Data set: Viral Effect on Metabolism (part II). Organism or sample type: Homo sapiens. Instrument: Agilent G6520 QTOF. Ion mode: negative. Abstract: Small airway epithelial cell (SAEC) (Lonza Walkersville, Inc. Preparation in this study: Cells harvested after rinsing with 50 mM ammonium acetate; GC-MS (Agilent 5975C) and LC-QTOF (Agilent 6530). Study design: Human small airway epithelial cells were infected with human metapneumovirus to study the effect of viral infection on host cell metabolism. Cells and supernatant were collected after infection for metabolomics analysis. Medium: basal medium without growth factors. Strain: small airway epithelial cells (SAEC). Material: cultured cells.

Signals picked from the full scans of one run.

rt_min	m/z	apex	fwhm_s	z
31.36	287.102	7.9e2	9	-
31.39	210.929	1.6e3	21	-
31.41	250.033	7.8e2	14	-
31.46	327.014	1.5e3	33	-
31.47	318.148	9.3e2	115	-
31.47	249.976	8.1e2	25	-
31.49	262.072	9.0e2	16	-
31.49	691.974	8.5e2	15	-
31.49	316.061	8.0e2	11	-
31.51	351.097	1.0e3	12	-
31.51	271.018	9.1e2	8	-
31.51	286.047	8.1e2	53	-
31.52	407.275	1.2e3	17	-
31.52	288.908	1.1e3	6	-
31.52	261.127	9.0e2	19	-
31.52	112.985	8.3e2	64	-
31.54	325.184	1.5e3	77	1
31.54	341.032	1.0e3	9	-
31.54	195.033	9.7e2	13	-
31.54	191.019	8.5e2	12	-
31.56	867.002	1.2e3	187	-
31.56	882.997	1.2e3	54	-
31.56	691.978	1.2e3	8	-
31.56	279.231	9.9e2	14	-
31.56	1178.243	9.1e2	9	-
31.56	297.153	9.0e2	22	-
31.56	336.327	8.0e2	8	-
31.56	257.239	7.9e2	13	-
31.56	242.173	7.9e2	6	-
31.56	213.186	7.5e2	137	-
31.57	365.259	1.0e3	9	-
31.57	291.097	1.0e3	11	-
31.57	366.054	8.4e2	44	-
31.59	183.008	1.1e3	58	-
31.61	983.260	1.6e3	6	-
31.61	119.135	1.5e3	38	-
31.61	365.260	1.4e3	81	-
31.61	250.028	9.7e2	7	-
31.61	271.011	9.1e2	8	-
31.62	365.109	1.1e3	45	-
